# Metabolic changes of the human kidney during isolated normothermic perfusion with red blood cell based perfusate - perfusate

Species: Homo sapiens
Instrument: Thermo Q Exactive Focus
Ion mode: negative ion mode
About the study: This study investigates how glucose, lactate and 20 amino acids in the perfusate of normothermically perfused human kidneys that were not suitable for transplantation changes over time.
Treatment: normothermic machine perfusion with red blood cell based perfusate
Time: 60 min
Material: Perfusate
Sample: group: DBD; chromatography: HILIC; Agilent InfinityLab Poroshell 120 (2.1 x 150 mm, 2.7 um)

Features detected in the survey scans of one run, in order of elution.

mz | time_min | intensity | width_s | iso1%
364.019 | 10.40 | 4.7e4 | 9 | -
308.098 | 10.40 | 4.5e4 | 15 | -
96.986 | 10.40 | 4.1e4 | 6 | -
170.043 | 10.41 | 2.0e5 | 13 | 6
118.927 | 10.41 | 3.0e4 | 3 | -
200.054 | 10.42 | 5.0e4 | 14 | -
128.035 | 10.42 | 2.5e5 | 54 | -
132.923 | 10.42 | 1.1e5 | 14 | -
375.126 | 10.43 | 1.2e5 | 13 | 17
184.028 | 10.43 | 8.2e4 | 13 | -
308.060 | 10.43 | 5.3e4 | 53 | -
100.933 | 10.43 | 4.2e4 | 14 | -
298.114 | 10.43 | 3.7e4 | 19 | -
187.965 | 10.44 | 1.4e5 | 14 | -
181.014 | 10.44 | 3.0e4 | 14 | -
203.028 | 10.44 | 1.6e5 | 13 | -
615.174 | 10.44 | 4.0e4 | 47 | -
264.001 | 10.44 | 3.7e4 | 13 | -
122.032 | 10.45 | 4.2e4 | 2 | -
158.046 | 10.45 | 1.2e5 | 3 | -
217.976 | 10.45 | 3.1e4 | 12 | -
151.026 | 10.46 | 1.7e5 | 123 | -
157.050 | 10.46 | 1.4e5 | 63 | -
186.077 | 10.47 | 9.4e4 | 62 | -
142.979 | 10.47 | 6.1e4 | 36 | -
304.052 | 10.47 | 6.1e4 | 13 | -
160.081 | 10.47 | 3.4e4 | 13 | -
125.900 | 10.47 | 3.4e4 | 8 | -
177.077 | 10.47 | 3.3e4 | 33 | -
214.039 | 10.47 | 3.0e4 | 12 | -
193.035 | 10.48 | 2.7e5 | 20 | 7
191.056 | 10.48 | 7.7e4 | 36 | -
144.030 | 10.48 | 5.8e4 | 53 | -
196.903 | 10.48 | 4.5e4 | 26 | -
292.016 | 10.48 | 3.3e4 | 12 | -
304.078 | 10.49 | 6.5e4 | 113 | -
173.093 | 10.49 | 3.6e4 | 20 | -
122.033 | 10.49 | 4.8e4 | 7 | -
119.001 | 10.49 | 4.3e4 | 7 | -
118.927 | 10.50 | 3.1e4 | 4 | -
185.118 | 10.51 | 3.0e4 | 122 | -
231.087 | 10.52 | 5.2e4 | 29 | -
158.046 | 10.52 | 1.0e5 | 2 | -
208.934 | 10.54 | 3.0e4 | 35 | -
405.136 | 10.54 | 3.0e4 | 15 | -
99.006 | 10.54 | 2.4e5 | 62 | -
215.092 | 10.55 | 3.6e4 | 27 | -
215.039 | 10.55 | 3.1e4 | 11 | -
370.060 | 10.57 | 8.2e4 | 60 | -
192.911 | 10.57 | 6.5e4 | 41 | -
196.902 | 10.57 | 4.8e4 | 14 | -
555.153 | 10.58 | 7.8e4 | 44 | -
130.062 | 10.59 | 2.0e5 | 11 | -
100.985 | 10.59 | 4.1e4 | 30 | -
195.905 | 10.60 | 1.9e5 | 45 | -
417.148 | 10.60 | 4.9e4 | 10 | -
152.044 | 10.60 | 3.2e4 | 10 | -
142.996 | 10.61 | 5.9e4 | 64 | -
122.032 | 10.61 | 4.0e4 | 2 | -
122.032 | 10.65 | 4.7e4 | 2 | -
261.134 | 10.65 | 4.2e4 | 18 | -
248.989 | 10.65 | 3.3e4 | 42 | -
201.040 | 10.66 | 3.0e4 | 23 | -
118.927 | 10.66 | 3.3e4 | 8 | -
249.986 | 10.66 | 3.3e4 | 40 | -
143.035 | 10.67 | 7.3e4 | 21 | -
173.045 | 10.67 | 6.8e4 | 22 | -
122.032 | 10.67 | 4.4e4 | 3 | -
263.113 | 10.67 | 5.8e4 | 13 | -
280.103 | 10.67 | 5.5e4 | 13 | -
404.104 | 10.68 | 7.1e4 | 20 | -
116.046 | 10.68 | 3.0e4 | 9 | -
235.953 | 10.69 | 1.4e5 | 28 | -
284.919 | 10.69 | 7.7e4 | 41 | -
233.103 | 10.69 | 4.2e4 | 13 | -
395.012 | 10.70 | 1.7e5 | 7 | 18
482.136 | 10.70 | 4.6e4 | 12 | -
221.047 | 10.70 | 3.4e4 | 10 | -
280.028 | 10.71 | 5.6e4 | 6 | -
152.986 | 10.71 | 4.6e4 | 15 | -
217.071 | 10.71 | 4.1e4 | 15 | -
219.087 | 10.71 | 3.8e4 | 7 | -
298.028 | 10.71 | 1.3e5 | 8 | -
203.056 | 10.71 | 1.2e5 | 10 | -
388.041 | 10.71 | 7.8e4 | 6 | -
159.030 | 10.71 | 6.6e4 | 18 | -
377.001 | 10.71 | 5.6e4 | 5 | -
237.949 | 10.71 | 4.4e4 | 19 | -
394.016 | 10.71 | 4.2e4 | 7 | -
277.054 | 10.71 | 3.6e4 | 14 | -
201.077 | 10.71 | 3.5e4 | 13 | -
118.927 | 10.71 | 3.3e4 | 2 | -
241.053 | 10.72 | 6.0e4 | 10 | -
292.115 | 10.72 | 4.3e4 | 7 | -
122.033 | 10.72 | 4.4e4 | 3 | -
203.092 | 10.72 | 4.1e4 | 9 | -
165.040 | 10.73 | 2.4e5 | 17 | -
205.035 | 10.73 | 1.4e5 | 9 | -
161.913 | 10.73 | 8.7e4 | 7 | -
98.972 | 10.73 | 7.9e4 | 29 | -
189.040 | 10.73 | 7.0e4 | 15 | -
202.012 | 10.73 | 3.9e4 | 4 | -
249.098 | 10.73 | 3.6e4 | 12 | -
219.051 | 10.73 | 3.3e4 | 10 | -
175.024 | 10.74 | 1.4e5 | 10 | -
202.945 | 10.74 | 3.7e4 | 36 | -
551.090 | 10.74 | 3.1e4 | 9 | -
369.084 | 10.74 | 3.1e4 | 31 | -
247.039 | 10.75 | 3.2e4 | 8 | -
258.046 | 10.76 | 3.2e4 | 5 | -
202.035 | 10.76 | 3.1e4 | 9 | -
118.926 | 10.76 | 3.0e4 | 3 | -
233.023 | 10.76 | 3.0e4 | 11 | -
240.000 | 10.76 | 4.9e4 | 7 | -
341.109 | 10.76 | 4.5e4 | 20 | -
222.046 | 10.76 | 3.6e4 | 8 | -
420.099 | 10.77 | 5.1e4 | 6 | -
207.014 | 10.77 | 4.5e4 | 7 | -
292.982 | 10.77 | 3.4e4 | 6 | -
223.043 | 10.78 | 1.4e5 | 11 | -
214.965 | 10.78 | 1.2e5 | 7 | -
319.030 | 10.78 | 1.0e5 | 9 | -
335.074 | 10.78 | 6.7e4 | 7 | -
381.052 | 10.78 | 5.5e4 | 7 | -
355.088 | 10.78 | 3.8e4 | 20 | -
460.080 | 10.78 | 3.0e4 | 7 | -
461.077 | 10.79 | 1.0e5 | 8 | 19
168.981 | 10.79 | 7.6e4 | 49 | -
370.957 | 10.79 | 5.3e4 | 5 | -
74.025 | 10.79 | 1.7e5 | 13 | -
161.009 | 10.79 | 6.9e4 | 9 | -
119.069 | 10.79 | 5.2e4 | 5 | -
357.282 | 10.79 | 4.0e4 | 2 | -
194.915 | 10.80 | 2.4e5 | 17 | -
238.941 | 10.80 | 1.3e5 | 9 | -
368.959 | 10.80 | 5.3e4 | 6 | -
96.986 | 10.80 | 4.7e4 | 17 | -
75.009 | 10.80 | 4.1e4 | 21 | -
125.900 | 10.80 | 3.5e4 | 6 | -
138.970 | 10.80 | 1.5e5 | 9 | -
189.004 | 10.80 | 3.2e4 | 13 | -
182.997 | 10.81 | 1.2e5 | 14 | -
453.101 | 10.81 | 9.8e4 | 9 | 13
563.152 | 10.81 | 8.5e4 | 7 | 18
385.095 | 10.81 | 8.4e4 | 18 | -
127.051 | 10.81 | 6.9e4 | 13 | -
531.011 | 10.81 | 4.8e4 | 32 | -
288.083 | 10.81 | 4.1e4 | 40 | -
401.129 | 10.82 | 7.7e4 | 15 | -
85.029 | 10.82 | 2.6e5 | 3 | -
737.194 | 10.82 | 8.7e4 | 9 | -
497.127 | 10.83 | 4.8e4 | 5 | -
173.072 | 10.83 | 4.6e4 | 159 | -
243.049 | 10.83 | 7.1e4 | 12 | -
119.000 | 10.83 | 5.4e4 | 18 | -
455.035 | 10.83 | 4.4e4 | 10 | -
308.996 | 10.83 | 4.0e4 | 10 | -
406.104 | 10.84 | 3.5e4 | 13 | -
391.121 | 10.85 | 5.6e4 | 11 | -
533.067 | 10.85 | 5.5e4 | 14 | -
75.008 | 10.85 | 4.4e4 | 17 | -
122.032 | 10.85 | 3.6e4 | 6 | -
379.085 | 10.86 | 1.3e5 | 18 | 20
186.038 | 10.86 | 3.2e4 | 11 | -
543.105 | 10.86 | 3.0e4 | 9 | -
471.048 | 10.86 | 2.4e5 | 11 | 16
405.102 | 10.86 | 2.2e5 | 14 | -
140.986 | 10.86 | 4.7e4 | 1 | -
459.032 | 10.86 | 4.6e4 | 13 | -
113.036 | 10.86 | 3.2e4 | 11 | -
158.009 | 10.87 | 4.0e4 | 13 | -
139.016 | 10.87 | 1.7e5 | 23 | -
717.218 | 10.89 | 8.1e4 | 10 | -
404.106 | 10.89 | 6.1e4 | 13 | -
140.986 | 10.89 | 3.7e4 | 2 | -
220.119 | 10.89 | 8.1e4 | 9 | -
130.022 | 10.90 | 1.6e5 | 13 | 16
993.188 | 10.90 | 3.5e4 | 11 | -
722.202 | 10.90 | 1.1e5 | 13 | -
473.044 | 10.90 | 3.0e4 | 10 | -
88.040 | 10.92 | 2.4e5 | 7 | -
356.923 | 10.92 | 7.4e4 | 12 | -
711.105 | 10.93 | 3.9e4 | 10 | -
369.982 | 10.93 | 1.6e5 | 12 | -
160.025 | 10.93 | 5.5e4 | 19 | -
112.937 | 10.94 | 2.6e5 | 12 | -
114.933 | 10.94 | 3.0e4 | 9 | -
159.077 | 10.95 | 1.4e5 | 16 | -
317.039 | 10.95 | 8.8e4 | 10 | -
635.086 | 10.96 | 1.4e5 | 11 | -
697.007 | 10.96 | 1.4e5 | 9 | -
634.087 | 10.96 | 1.2e5 | 11 | -
370.979 | 10.96 | 6.0e4 | 10 | -
187.061 | 10.96 | 4.5e4 | 15 | -
695.011 | 10.96 | 8.5e4 | 8 | -
356.918 | 10.97 | 5.4e4 | 9 | -
98.966 | 10.97 | 3.0e4 | 2 | -
698.006 | 10.98 | 8.0e4 | 9 | 48
708.112 | 10.98 | 5.8e4 | 9 | -
317.539 | 10.98 | 4.3e4 | 8 | -
